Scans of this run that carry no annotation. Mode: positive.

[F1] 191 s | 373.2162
m/z 89.0601[82]  144.0746[100]  166.0945[82]  247.9366[90]  295.0045[66]  329.0786[61]  338.0012[61]  348.9991[67]  350.0110[64]  358.0190[63]

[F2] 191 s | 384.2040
m/z 177.1170[17]  201.0948[12]  265.1563[10]  318.0992[10]  331.2161[13]  363.4100[11]  368.0702[13]  381.7090[11]  382.0231[11]  384.2059[100]

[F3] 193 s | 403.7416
m/z 87.0483[47]  89.0576[100]  133.0860[58]  166.0934[78]  177.1135[48]  188.1032[73]  212.1719[35]  240.1093[31]  337.2093[31]  342.8260[31]

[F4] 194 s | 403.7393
m/z 133.0859[54]  203.1389[51]  221.1358[46]  232.1311[62]  274.2083[100]  296.8408[46]  314.9510[45]  371.3557[66]  395.7344[49]  401.2804[57]

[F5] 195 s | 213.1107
m/z 84.9657[8]  90.9037[5]  125.9861[19]  127.9691[8]  160.9264[7]  162.0080[10]  179.1109[6]  181.0127[11]  195.1012[13]  213.1090[100]

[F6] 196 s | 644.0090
m/z 136.9117[10]  335.8471[13]  341.6831[9]  397.9230[9]  602.0416[12]  641.0063[24]  641.3386[10]  641.5056[9]  642.0156[9]  644.0085[100]

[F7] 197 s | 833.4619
m/z 162.9192[9]  282.0147[11]  382.7906[9]  419.8124[8]  439.1790[9]  548.9639[10]  653.8566[8]  675.0120[8]  713.0283[9]  833.4738[100]

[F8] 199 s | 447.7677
m/z 89.0597[100]  133.0891[58]  144.0765[43]  188.1061[42]  210.1140[43]  232.1348[30]  250.9365[37]  404.0507[28]  428.2637[58]  439.2545[42]

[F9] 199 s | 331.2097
m/z 84.9609[5]  152.9217[5]  200.1047[4]  211.1514[5]  218.8508[4]  245.1144[5]  247.0789[5]  314.1498[4]  329.1980[11]  331.2099[100]

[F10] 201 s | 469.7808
m/z 89.0612[96]  124.0827[57]  166.0941[57]  188.1039[82]  195.1215[79]  210.1176[71]  221.1314[57]  232.1366[69]  251.0797[56]  461.2612[100]

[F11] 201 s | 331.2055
m/z 150.1249[30]  188.1034[38]  211.0881[31]  255.0963[58]  271.0319[42]  273.1503[33]  303.2035[37]  311.0175[33]  329.1463[60]  329.1849[100]

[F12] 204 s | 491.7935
m/z 89.0576[72]  133.0859[100]  144.0715[65]  177.1174[36]  208.1415[31]  243.1526[57]  249.1130[38]  482.9309[31]  483.2804[39]  483.7830[56]

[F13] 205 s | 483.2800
m/z 89.0575[42]  133.0846[100]  155.1006[12]  166.0890[37]  177.1105[45]  188.1061[42]  199.1271[28]  210.1160[35]  396.0094[11]  483.2841[15]

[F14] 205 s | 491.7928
m/z 88.9796[47]  89.0596[52]  133.0857[74]  177.1136[72]  188.1002[77]  193.0595[37]  210.1195[50]  232.1322[39]  326.8609[40]  483.2764[100]

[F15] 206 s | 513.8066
m/z 89.0590[100]  133.0826[40]  144.0780[42]  177.1180[20]  254.1476[27]  276.1523[32]  435.2211[23]  461.2543[22]  505.2939[92]  505.8022[40]

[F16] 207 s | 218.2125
m/z 85.0301[8]  87.0437[9]  107.0840[10]  123.0438[6]  144.0760[7]  154.9398[6]  193.9448[8]  195.0260[6]  200.2010[17]  218.2130[100]

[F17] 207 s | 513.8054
m/z 133.0860[69]  177.1095[46]  210.1160[61]  221.1419[52]  232.1336[86]  264.9072[28]  303.1473[32]  503.3225[37]  505.2844[38]  513.8026[100]

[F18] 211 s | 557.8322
m/z 89.0594[52]  133.0915[24]  177.1111[62]  188.0951[24]  340.7234[28]  546.8367[33]  547.3526[27]  549.3148[56]  549.8172[44]  557.8241[100]

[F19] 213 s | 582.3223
m/z 133.0867[11]  166.0866[6]  177.1130[7]  193.0487[5]  213.0532[5]  276.1720[7]  571.8325[7]  579.8218[9]  580.3480[7]  582.3250[100]

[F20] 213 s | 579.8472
m/z 89.0580[36]  133.0874[50]  149.0252[32]  174.0772[24]  193.0477[57]  436.8015[24]  568.8452[31]  571.3377[100]  571.8362[30]  579.8474[34]

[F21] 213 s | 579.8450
m/z 89.0584[48]  133.0884[59]  177.1081[56]  193.0520[33]  563.2720[31]  569.3666[29]  571.3379[79]  571.8356[32]  577.3671[24]  579.8384[100]

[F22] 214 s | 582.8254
m/z 89.0593[42]  129.0278[12]  133.0818[15]  166.0871[24]  177.1095[41]  238.0794[16]  571.3300[50]  579.8429[29]  580.3443[19]  582.8280[100]

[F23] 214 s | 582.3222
m/z 89.0607[21]  133.0869[19]  166.0878[17]  177.1119[9]  188.0997[11]  558.0089[10]  563.2578[10]  571.3297[9]  579.8458[20]  582.3239[100]

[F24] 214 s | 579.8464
m/z 87.9226[22]  89.0586[45]  133.0842[100]  168.1041[18]  177.0957[23]  177.1114[21]  221.1365[24]  569.3567[21]  571.3292[18]  579.8517[41]

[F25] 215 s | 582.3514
m/z 80.0546[16]  89.0597[38]  133.0867[78]  155.1001[30]  177.1134[100]  199.1288[25]  221.1410[64]  243.1525[38]  327.2030[19]  558.0172[22]

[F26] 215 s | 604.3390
m/z 89.0586[12]  232.1276[20]  237.0768[9]  393.2053[9]  529.3960[9]  593.3042[9]  601.3221[15]  601.8586[14]  602.3890[17]  604.3389[100]

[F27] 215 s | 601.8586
m/z 89.0588[53]  133.0882[34]  181.0905[26]  298.6805[56]  369.0065[31]  397.2625[27]  593.3429[40]  594.3541[31]  599.8811[26]  601.8604[100]

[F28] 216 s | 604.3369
m/z 133.0870[12]  175.0939[11]  177.1123[20]  232.1333[12]  593.3418[19]  601.3207[10]  601.8218[11]  601.8555[15]  602.3594[16]  604.3373[100]

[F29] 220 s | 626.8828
m/z 89.0576[11]  133.0833[7]  245.9364[10]  246.9232[11]  311.9517[7]  541.0053[7]  622.0323[10]  623.0325[78]  624.0336[100]  625.0384[25]

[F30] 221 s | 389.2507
m/z 87.0427[6]  142.9706[6]  165.9473[5]  205.9822[5]  306.8752[5]  360.0075[6]  377.0033[5]  387.2090[5]  387.2317[7]  389.2504[100]

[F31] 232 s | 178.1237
m/z 98.9875[10]  102.9715[6]  112.9006[12]  113.9838[7]  119.0492[19]  135.9329[13]  136.9228[8]  158.0003[8]  178.1225[100]

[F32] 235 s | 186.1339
m/z 79.0247[9]  88.0402[9]  102.0266[8]  119.9747[10]  145.0879[9]  163.1132[100]  163.9380[9]  164.1209[12]  181.1254[36]  186.1308[29]

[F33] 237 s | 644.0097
m/z 235.2184[10]  241.1308[11]  301.0248[8]  437.9377[7]  437.9972[10]  603.0225[7]  638.3868[8]  641.0034[20]  641.2748[7]  644.0116[100]

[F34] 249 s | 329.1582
m/z 149.0041[7]  149.1302[6]  167.0792[9]  194.9798[6]  235.2137[6]  263.0487[7]  263.8366[7]  283.1471[12]  305.1248[16]  329.1592[100]

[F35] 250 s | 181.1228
m/z 105.0695[7]  111.9658[8]  121.1004[17]  123.0814[14]  145.0996[11]  155.0630[10]  159.9723[8]  167.1378[10]  177.0139[7]  181.1245[100]

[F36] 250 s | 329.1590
m/z 77.8918[10]  171.0112[9]  171.1131[8]  180.0958[8]  224.1197[7]  229.8438[12]  264.2085[8]  287.1133[7]  305.0966[14]  329.1566[100]

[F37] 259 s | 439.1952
m/z 190.0114[7]  268.1505[7]  292.8331[7]  319.1534[19]  321.1673[12]  374.9805[9]  389.1929[8]  419.1378[7]  437.1747[16]  439.1993[100]

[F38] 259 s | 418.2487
m/z 75.0429[26]  135.1159[35]  160.1201[24]  163.1163[29]  223.1668[22]  355.0417[20]  363.0770[23]  383.1377[22]  416.7051[26]  418.2475[100]

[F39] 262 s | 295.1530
m/z 86.0972[7]  103.0369[10]  153.1309[14]  154.1166[8]  177.0878[7]  179.1380[7]  186.9324[9]  235.1349[28]  293.1322[8]  295.1510[100]

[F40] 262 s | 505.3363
m/z 95.0853[6]  162.1385[6]  217.0918[5]  257.1030[6]  292.1722[5]  294.9634[5]  308.0983[5]  343.9970[5]  448.2200[7]  505.3329[100]

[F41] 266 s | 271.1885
m/z 121.0981[8]  151.1110[8]  158.9279[10]  170.1302[10]  229.0008[11]  257.9460[8]  271.1887[100]

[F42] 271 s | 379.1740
m/z 79.0551[11]  93.0699[10]  94.0696[10]  233.1150[10]  255.2323[11]  289.9533[10]  319.1519[9]  359.0187[10]  367.0034[14]  379.1709[100]

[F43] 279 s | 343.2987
m/z 81.0698[9]  240.2323[100]  241.2329[18]  262.8418[8]  270.9468[9]  284.2261[10]  303.9256[9]  316.9209[8]  341.2499[8]  343.2955[11]

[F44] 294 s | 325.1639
m/z 77.0047[7]  98.9863[11]  123.1150[13]  145.0383[7]  205.1203[12]  262.9116[6]  265.1375[7]  293.0399[7]  323.1804[24]  325.1642[100]

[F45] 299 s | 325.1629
m/z 81.0718[10]  113.0556[6]  117.0732[5]  123.1154[43]  124.1200[9]  249.9820[4]  264.1683[5]  265.1431[18]  323.1811[40]  325.1666[100]

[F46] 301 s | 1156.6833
m/z 212.1639[27]  425.2378[32]  488.2753[16]  538.3235[37]  539.3204[18]  601.3550[29]  669.4178[17]  858.4926[16]  945.5190[32]  1156.6844[100]

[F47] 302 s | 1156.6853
m/z 212.1654[12]  425.2402[11]  443.2515[24]  538.3261[31]  556.3258[11]  601.3558[17]  669.4211[24]  714.4545[11]  945.5197[18]  1156.6810[100]

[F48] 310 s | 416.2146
m/z 119.0851[100]  120.0905[15]  121.0925[3]  129.0557[4]  133.0629[4]  135.0815[13]  136.0835[4]  147.0655[3]  281.1392[5]  416.2174[5]

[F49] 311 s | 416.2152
m/z 107.0850[3]  119.0855[100]  120.0881[11]  135.0830[8]  147.0637[3]  409.1522[2]

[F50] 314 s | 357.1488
m/z 167.1438[7]  235.1252[6]  239.1680[7]  247.9313[8]  279.8482[8]  288.9349[6]  297.1164[7]  298.1838[6]  332.1951[11]  357.1484[100]

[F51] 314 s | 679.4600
m/z 231.9424[4]  269.1295[3]  316.1944[4]  357.1578[4]  366.2887[4]  467.2056[4]  631.6647[3]  677.2830[3]  677.4255[5]  679.4614[100]

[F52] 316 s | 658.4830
m/z 117.0907[100]  118.0949[11]  175.1351[69]  177.1508[12]  231.1585[13]  233.1781[27]  291.2147[35]  343.1304[13]  349.2606[11]  357.1639[11]

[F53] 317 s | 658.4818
m/z 115.0768[6]  117.0920[100]  175.1320[60]  176.1386[14]  233.1764[16]  234.1783[11]  349.2581[8]  357.1468[13]  407.3008[9]  483.3486[7]

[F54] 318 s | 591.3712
m/z 203.1332[5]  227.1778[5]  258.9891[4]  263.1336[4]  326.0645[4]  529.8484[4]  545.3708[11]  558.0494[4]  588.3615[4]  591.3708[100]

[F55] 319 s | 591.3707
m/z 83.0907[5]  178.9937[4]  189.0429[5]  306.0431[5]  367.1854[4]  487.3148[4]  527.9921[5]  545.3615[11]  589.4294[7]  591.3722[100]

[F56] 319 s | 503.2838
m/z 135.0892[8]  159.0790[8]  247.1664[9]  341.2388[6]  394.8441[6]  429.2534[11]  435.1581[16]  457.2619[8]  464.1207[9]  503.2855[100]

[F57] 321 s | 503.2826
m/z 121.0998[3]  139.0564[4]  187.1473[3]  261.1111[3]  277.0069[3]  367.1964[3]  457.2823[12]  458.2803[4]  459.1689[4]  503.2812[100]

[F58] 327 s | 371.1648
m/z 90.0651[6]  99.0840[8]  149.0646[6]  177.1245[6]  307.9970[6]  309.1982[6]  329.2010[6]  346.1654[6]  369.3272[6]  371.1661[100]

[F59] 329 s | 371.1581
m/z 86.1031[60]  123.1182[68]  173.0294[66]  221.0921[74]  244.9419[78]  258.9936[64]  271.9523[66]  289.1565[78]  293.9908[66]  346.2099[100]

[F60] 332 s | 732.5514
m/z 117.0907[25]  173.1377[21]  175.1320[36]  233.1735[25]  250.1975[23]  387.1352[22]  662.2953[24]  716.5007[31]  729.3401[22]  732.5518[100]

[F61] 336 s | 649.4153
m/z 142.0840[6]  287.1971[9]  326.2728[6]  327.2000[7]  335.2281[6]  347.2240[10]  348.2309[6]  467.2754[6]  569.1149[7]  649.4103[100]

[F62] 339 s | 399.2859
m/z 172.9688[26]  174.9996[28]  315.9971[25]  326.1174[23]  344.1443[24]  355.0164[25]  367.0085[57]  368.9598[24]  377.1863[22]  399.2825[100]

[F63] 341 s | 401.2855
m/z 115.9564[11]  133.9701[15]  248.8915[8]  304.9499[9]  315.9499[10]  339.2310[11]  357.0016[15]  367.0001[12]  397.2392[9]  401.2866[100]

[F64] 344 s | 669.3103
m/z 171.1197[4]  227.1795[9]  287.2015[4]  489.2513[5]  549.2750[9]  609.2816[17]  610.2954[6]  666.3985[4]  667.3314[21]  669.3130[100]

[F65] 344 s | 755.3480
m/z 283.2821[10]  371.1657[19]  573.3154[11]  635.2946[12]  693.3492[19]  694.3495[12]  695.3184[18]  696.3286[22]  753.3618[65]  755.3514[100]

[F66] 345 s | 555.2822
m/z 97.0991[8]  129.1022[13]  161.1323[8]  325.2732[8]  379.1748[9]  437.2022[9]  495.2525[11]  553.3216[12]  553.4267[8]  555.2751[100]

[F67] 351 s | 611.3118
m/z 133.1041[10]  219.1367[9]  313.2502[9]  431.2437[12]  432.2449[7]  491.2622[10]  491.2880[8]  549.3042[13]  609.3207[28]  611.3035[100]

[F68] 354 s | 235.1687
m/z 89.0546[8]  179.1103[22]  179.1834[10]  210.9569[10]  211.9389[17]  213.9449[5]  217.0898[9]  235.1710[100]

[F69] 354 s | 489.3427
m/z 187.1372[3]  291.1268[3]  401.1810[4]  419.1816[11]  437.1758[4]  442.1966[3]  443.2136[4]  455.3684[4]  487.3278[4]  489.3396[100]

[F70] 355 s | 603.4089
m/z 265.1439[9]  289.2091[12]  301.2097[10]  361.2438[9]  361.2754[9]  447.1737[13]  469.2737[12]  529.3049[11]  601.6768[10]  603.4055[100]

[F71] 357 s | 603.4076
m/z 96.0878[6]  147.1142[16]  229.1952[8]  295.2226[6]  453.2041[6]  469.2787[6]  529.2986[7]  530.3040[7]  600.2400[6]  603.4086[100]

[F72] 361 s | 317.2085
m/z 97.9918[6]  131.0876[5]  168.0726[18]  203.1467[6]  212.2356[7]  254.2507[25]  255.2491[10]  256.2359[7]  315.2560[7]  317.2113[100]

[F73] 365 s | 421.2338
m/z 101.0997[4]  146.9822[11]  178.1203[6]  195.1279[5]  221.0593[8]  233.1963[6]  321.1448[14]  322.1564[7]  419.2492[7]  421.2350[100]

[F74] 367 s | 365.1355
m/z 95.0152[8]  107.0869[6]  190.9632[9]  205.1317[7]  245.1046[6]  327.2392[5]  363.1736[8]  363.2033[11]  365.1380[100]

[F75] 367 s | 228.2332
m/z 153.0689[5]  155.9726[3]  163.9451[5]  181.1071[3]  185.1299[5]  191.1751[5]  194.0058[3]  228.2338[100]

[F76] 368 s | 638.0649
m/z 89.0591[87]  121.0639[69]  133.0834[82]  166.0930[59]  177.1141[100]  188.1075[50]  291.2342[71]  632.3775[50]  636.0742[82]  636.4044[72]

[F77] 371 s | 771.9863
m/z 89.0608[25]  133.0856[23]  177.1131[38]  199.1292[13]  265.1653[16]  291.2318[15]  760.9777[15]  768.9847[100]  769.4852[97]  769.9900[42]

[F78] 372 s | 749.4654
m/z 89.0592[13]  133.0873[21]  177.1137[20]  221.1398[16]  243.1511[14]  247.2090[9]  291.2321[9]  738.4537[10]  746.9701[100]  747.4731[51]

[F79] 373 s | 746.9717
m/z 89.0611[39]  133.0867[38]  177.1134[15]  227.2046[15]  247.2086[26]  291.2341[18]  738.4652[16]  738.9631[12]  744.4901[24]  746.9710[100]

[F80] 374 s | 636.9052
m/z 89.0593[30]  133.0867[30]  155.0999[18]  165.0912[15]  177.1122[34]  199.1287[16]  221.1408[18]  247.2031[15]  291.2311[23]  636.9097[100]

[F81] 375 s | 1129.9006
m/z 163.1501[5]  323.2750[5]  341.2853[10]  342.2869[5]  359.2950[100]  360.2989[22]  735.5970[8]  736.5993[5]  753.6052[34]  754.6052[19]

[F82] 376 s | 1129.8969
m/z 163.1505[8]  195.1393[8]  203.1786[10]  223.1778[10]  249.1876[9]  341.2893[9]  359.2949[100]  360.2981[38]  753.5953[29]  754.6075[23]

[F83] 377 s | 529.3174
m/z 133.0845[26]  227.2000[12]  247.2078[9]  333.2213[12]  455.2556[17]  471.2982[9]  518.8320[15]  519.3449[8]  527.3170[12]  529.3191[100]

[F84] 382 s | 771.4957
m/z 189.1294[2]  327.2000[3]  349.2733[3]  353.2325[2]  397.2781[4]  712.9406[2]  763.5019[2]  768.4539[3]  769.4670[4]  771.4876[100]

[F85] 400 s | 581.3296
m/z 341.2512[11]  401.2742[12]  459.3185[7]  461.2821[9]  519.3389[8]  521.3031[23]  522.3089[7]  567.2265[6]  579.3437[26]  581.3260[100]

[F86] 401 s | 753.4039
m/z 573.3320[6]  574.3371[4]  632.3903[4]  693.3837[23]  720.8764[4]  750.4016[5]  750.5341[4]  751.4208[18]  751.5208[8]  753.4053[100]

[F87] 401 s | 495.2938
m/z 133.1087[5]  143.0907[5]  163.1498[5]  188.1531[5]  233.2257[6]  375.2372[6]  378.2685[6]  435.2761[23]  493.3051[13]  495.2956[100]

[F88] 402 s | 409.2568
m/z 111.1181[6]  136.0421[8]  167.0379[10]  209.1033[6]  278.8893[6]  287.2258[6]  309.1425[5]  349.2311[19]  382.7664[5]  409.2609[100]

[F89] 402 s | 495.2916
m/z 117.0925[6]  148.0677[6]  233.2302[6]  357.1048[6]  375.2469[10]  435.2757[19]  475.2937[6]  493.3033[12]  493.4147[8]  495.2960[100]

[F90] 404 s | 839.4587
m/z 134.1056[18]  479.3098[19]  537.3484[22]  539.3344[19]  599.3527[37]  600.3597[19]  659.3826[32]  719.3981[19]  779.4213[53]  837.4615[100]

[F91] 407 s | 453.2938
m/z 89.0562[13]  133.0856[16]  254.1184[6]  273.2740[6]  351.2085[9]  362.7297[6]  442.3047[13]  451.2905[7]  451.3338[9]  453.2967[100]

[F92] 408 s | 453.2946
m/z 85.0279[7]  95.0871[17]  111.0740[7]  144.0747[7]  191.0826[7]  216.9650[7]  239.1559[7]  301.2530[8]  451.2523[7]  453.2968[100]

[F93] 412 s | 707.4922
m/z 133.0821[2]  343.2509[1]  608.0597[1]  647.9376[1]  703.5500[2]  704.5081[1]  704.7028[2]  705.4467[2]  705.5678[2]  707.4920[100]

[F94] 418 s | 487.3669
m/z 160.0298[3]  183.0485[3]  186.0168[3]  245.2253[3]  250.1436[3]  438.2437[3]  483.3652[3]  485.1186[5]  485.3618[6]  487.3617[100]

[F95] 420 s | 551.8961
m/z 95.0799[30]  117.0905[100]  142.9376[65]  242.2833[29]  272.0844[33]  291.2185[31]  381.2735[30]  548.8432[38]  549.8602[39]  550.3701[30]

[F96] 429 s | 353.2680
m/z 77.0044[9]  91.0010[10]  115.0609[10]  117.0716[23]  147.0854[11]  310.3017[14]  313.2959[22]  331.3007[43]  350.3073[10]  353.2643[100]

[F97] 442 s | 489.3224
m/z 133.0841[26]  168.1092[15]  188.1012[14]  373.2294[19]  373.7359[14]  386.3212[15]  481.2535[13]  486.4297[21]  487.3571[16]  489.3237[100]

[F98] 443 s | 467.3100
m/z 89.0570[11]  133.0858[15]  188.0699[13]  221.1482[15]  239.1489[14]  283.2591[11]  353.2373[12]  464.4288[24]  465.3210[11]  467.3109[100]

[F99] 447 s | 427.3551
m/z 165.0866[75]  166.0957[93]  205.1361[93]  240.8730[61]  248.1714[68]  280.9507[75]  287.2024[57]  358.2980[100]  424.3945[66]  425.3356[64]

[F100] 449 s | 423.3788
m/z 118.0748[33]  133.0846[79]  223.1698[48]  247.2087[51]  251.0804[33]  284.2686[38]  306.0400[37]  358.8163[41]  383.8365[44]  423.3781[100]

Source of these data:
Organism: Homo sapiens
MS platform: maXis impact HD
Preparation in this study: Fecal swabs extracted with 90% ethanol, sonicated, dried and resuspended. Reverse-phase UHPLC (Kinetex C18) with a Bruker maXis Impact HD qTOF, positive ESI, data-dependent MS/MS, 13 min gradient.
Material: stool (fecal swab)
Extract: 90% ethanol-water
Method: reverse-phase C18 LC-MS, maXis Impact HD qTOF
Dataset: American Gut Phase 1 - Metabolomics
Repository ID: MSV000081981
